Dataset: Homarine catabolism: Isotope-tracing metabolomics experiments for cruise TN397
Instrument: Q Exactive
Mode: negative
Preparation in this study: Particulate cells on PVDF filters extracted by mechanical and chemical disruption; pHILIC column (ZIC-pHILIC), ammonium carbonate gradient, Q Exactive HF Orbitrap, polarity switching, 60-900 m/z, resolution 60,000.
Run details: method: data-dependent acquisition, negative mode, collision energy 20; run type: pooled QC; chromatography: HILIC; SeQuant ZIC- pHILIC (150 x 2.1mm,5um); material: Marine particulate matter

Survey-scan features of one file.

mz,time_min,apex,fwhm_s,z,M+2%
81.0446,24.22,3.3e5,6,-,-
105.0447,24.22,2.9e5,14,-,-
76.9902,24.23,5.0e5,13,-,-
82.0399,24.23,3.0e5,7,-,-
133.9842,24.23,1.8e5,137,1,-
61.1152,24.23,1.2e5,1,-,-
101.0233,24.23,1.7e5,58,-,-
87.0440,24.24,2.1e5,28,-,-
90.0086,24.24,1.6e5,3,-,-
97.0396,24.25,4.2e5,4,-,-
132.0557,24.25,3.3e5,9,-,-
74.0235,24.26,6.1e5,4,-,-
92.0494,24.26,1.2e5,198,-,-
94.9919,24.27,2.5e5,19,-,-
61.0173,24.27,2.3e5,3,-,-
121.0285,24.27,1.7e5,5,-,-
81.0446,24.31,3.0e5,1,-,-
121.0285,24.31,1.7e5,3,-,-
74.0235,24.33,6.0e5,2,-,-
121.0397,24.33,3.1e5,13,-,-
88.0029,24.33,1.7e5,36,-,-
82.0399,24.36,3.2e5,8,-,-
74.0235,24.36,5.8e5,2,-,-
126.0298,24.36,1.1e5,40,-,-
76.9901,24.37,4.7e5,13,-,-
93.0083,24.38,2.9e5,30,-,-
121.0285,24.38,2.0e5,6,-,-
90.0086,24.38,1.6e5,15,-,-
120.0192,24.38,1.3e5,47,-,-
73.0157,24.38,6.1e5,9,-,-
105.0447,24.38,3.0e5,6,-,-
61.1152,24.39,1.5e5,2,-,-
78.9177,24.40,1.2e5,75,-,-
74.0235,24.41,6.8e5,3,1,-
97.0396,24.41,4.6e5,7,1,-
134.0350,24.41,4.0e5,28,-,-
113.0345,24.41,3.8e5,21,-,-
96.0079,24.41,3.6e5,9,-,-
114.0186,24.41,2.8e5,49,-,-
129.0296,24.41,1.5e5,62,-,-
81.0446,24.41,3.4e5,11,-,-
105.0447,24.43,2.7e5,1,-,-
94.9919,24.43,2.3e5,23,-,-
98.9657,24.43,2.1e5,33,-,-
150.0664,24.43,1.9e5,72,-,-
143.1068,24.43,1.5e5,145,-,-
85.0283,24.43,1.2e5,116,-,-
125.0346,24.45,4.7e5,23,-,-
113.0345,24.45,3.7e5,5,-,-
74.0235,24.45,6.5e5,2,-,-
124.0506,24.45,3.0e5,73,1,-
112.0393,24.45,1.3e5,57,-,-
150.0300,24.46,1.5e5,79,-,-
120.0193,24.46,1.4e5,32,-,-
61.0172,24.47,3.7e5,2,-,-
122.0349,24.48,6.5e5,1,-,-
74.0235,24.48,6.2e5,2,-,-
123.0189,24.50,2.0e5,40,-,-
61.1152,24.50,1.4e5,2,-,-
97.0396,24.51,4.7e5,5,-,-
96.0079,24.51,3.7e5,6,-,-
152.0457,24.51,2.4e5,71,-,-
61.0173,24.53,3.0e5,1,-,-
73.0157,24.53,5.6e5,13,-,-
101.0233,24.53,1.8e5,41,-,-
61.0166,24.54,4.7e5,1,-,-
112.9982,24.54,1.6e5,78,-,-
90.0086,24.54,1.5e5,15,-,-
87.0076,24.55,3.4e5,65,-,-
74.0235,24.55,6.6e5,3,-,-
61.0173,24.55,2.3e5,2,-,-
61.0005,24.55,2.3e5,19,-,-
101.0597,24.55,1.9e5,73,-,-
139.0504,24.55,1.9e5,69,-,-
88.0028,24.58,1.5e5,4,-,-
97.0396,24.58,4.1e5,3,-,-
96.0079,24.59,3.8e5,8,-,-
82.0399,24.59,3.2e5,16,-,-
164.0458,24.59,1.8e5,72,-,-
121.0397,24.63,3.0e5,2,-,-
97.0396,24.63,4.0e5,4,-,-
134.9809,24.63,1.6e5,25,-,-
94.0035,24.64,1.2e5,73,-,-
61.0173,24.67,3.0e5,2,-,-
98.0348,24.67,1.5e5,94,-,-
121.0396,24.68,3.0e5,2,-,-
93.0083,24.68,2.8e5,12,-,-
97.0396,24.68,4.4e5,2,-,-
93.0334,24.68,1.9e5,166,-,-
102.0185,24.68,1.2e5,62,-,-
76.9901,24.69,4.4e5,1,-,-
121.0285,24.69,1.9e5,21,-,-
76.9901,24.70,4.2e5,4,-,-
115.0754,24.72,2.9e5,30,-,-
105.0447,24.73,2.7e5,5,-,-
65.9973,24.74,3.4e5,76,-,-
89.0232,24.74,1.3e5,110,-,-
96.0079,24.74,4.2e5,15,-,-
81.0446,24.74,3.7e5,20,1,-
132.0557,24.74,3.4e5,6,-,-
105.0447,24.74,2.9e5,5,-,-
121.0397,24.74,2.8e5,4,-,-
119.0240,24.74,2.6e5,61,-,-
61.0174,24.74,2.4e5,2,-,-
166.0615,24.74,1.4e5,78,-,-
96.9590,24.75,4.5e5,1,-,-
126.0298,24.75,1.3e5,29,-,-
141.0296,24.75,1.2e5,62,-,-
61.1153,24.76,1.3e5,2,-,-
84.0191,24.77,1.9e5,34,-,-
61.0010,24.77,1.9e5,2,-,-
127.0503,24.77,1.8e5,69,-,-
76.9901,24.79,4.4e5,2,-,-
61.0166,24.79,4.2e5,2,-,-
115.0390,24.79,1.9e5,93,-,-
88.0392,24.79,1.2e5,93,-,-
94.9795,24.79,6.5e5,5,-,-
87.0440,24.79,2.1e5,16,-,-
75.0075,24.79,5.9e5,69,-,-
93.0083,24.80,2.5e5,2,-,-
74.0235,24.81,6.8e5,4,-,-
97.0396,24.81,5.0e5,11,-,-
148.0508,24.81,4.6e5,156,-,-
108.0192,24.81,4.3e5,72,-,-
134.0350,24.81,4.1e5,16,-,-
110.0349,24.81,3.7e5,43,-,-
121.0397,24.81,3.6e5,6,-,-
137.0347,24.81,3.6e5,88,-,-
69.0082,24.81,3.3e5,71,-,-
82.0399,24.81,3.2e5,14,1,-
85.0032,24.81,3.0e5,50,-,-
114.0186,24.81,2.9e5,21,1,6
123.0189,24.81,2.3e5,10,-,-
76.0028,24.81,2.3e5,40,-,-
140.0456,24.81,2.3e5,75,-,-
120.0557,24.81,1.9e5,24,-,-
110.0237,24.81,1.7e5,75,-,-
146.0351,24.81,1.1e5,50,-,-
76.9901,24.82,4.2e5,3,-,-
99.0188,24.83,6.5e5,73,-,-
111.0189,24.83,5.3e5,53,-,-
113.0345,24.83,4.5e5,16,-,-
96.9590,24.83,3.2e5,1,-,-
72.9919,24.83,2.9e5,62,-,-
88.0028,24.83,1.8e5,19,-,-
97.0032,24.83,1.3e5,60,-,-
128.0343,24.83,1.3e5,68,-,-
81.0446,24.85,3.3e5,2,-,-
105.0447,24.85,3.1e5,7,-,-
94.0287,24.85,2.1e5,128,-,-
61.0172,24.86,2.7e5,2,-,-
112.9982,24.86,1.6e5,7,-,-
111.0553,24.86,2.3e5,3,-,-
138.0299,24.86,1.8e5,71,-,-
90.0086,24.86,1.5e5,10,-,-
121.0397,24.87,3.1e5,6,-,-
84.0079,24.87,2.0e5,72,-,-
72.0079,24.88,2.2e5,72,-,-
121.0285,24.88,1.9e5,3,-,-
61.1152,24.88,1.4e5,3,-,-
94.9919,24.88,2.2e5,12,-,-
96.9589,24.90,3.4e5,1,-,-
81.0446,24.90,3.3e5,5,-,-
125.0346,24.90,5.1e5,28,-,-
134.0350,24.90,3.9e5,7,-,-
96.9686,24.91,5.0e5,6,-,-
97.0396,24.92,4.7e5,4,-,-
100.0393,24.92,2.3e5,109,-,-
93.0334,24.92,1.8e5,14,-,-
87.0188,24.92,1.5e5,91,-,-
61.0167,24.92,6.5e5,4,1,-
121.0285,24.92,2.0e5,2,-,-
76.9901,24.93,4.2e5,5,-,-
107.0240,24.93,6.3e5,51,-,-
100.0029,24.93,1.9e5,41,-,-
138.0663,24.93,1.1e5,88,-,-
94.9794,24.94,6.4e5,8,-,-
101.0345,24.94,1.7e5,64,-,-
112.0393,24.94,1.2e5,18,-,-
93.0083,24.94,2.9e5,4,-,-
105.0447,24.94,2.7e5,2,-,-
63.9612,24.96,5.5e5,1,-,-
80.9156,24.96,2.9e5,1,-,-
184.0068,24.96,2.5e5,79,-,-
78.9177,24.96,2.4e5,1,-,-
210.0591,24.96,2.0e5,1,1,-
116.0342,24.96,1.7e5,1,-,-
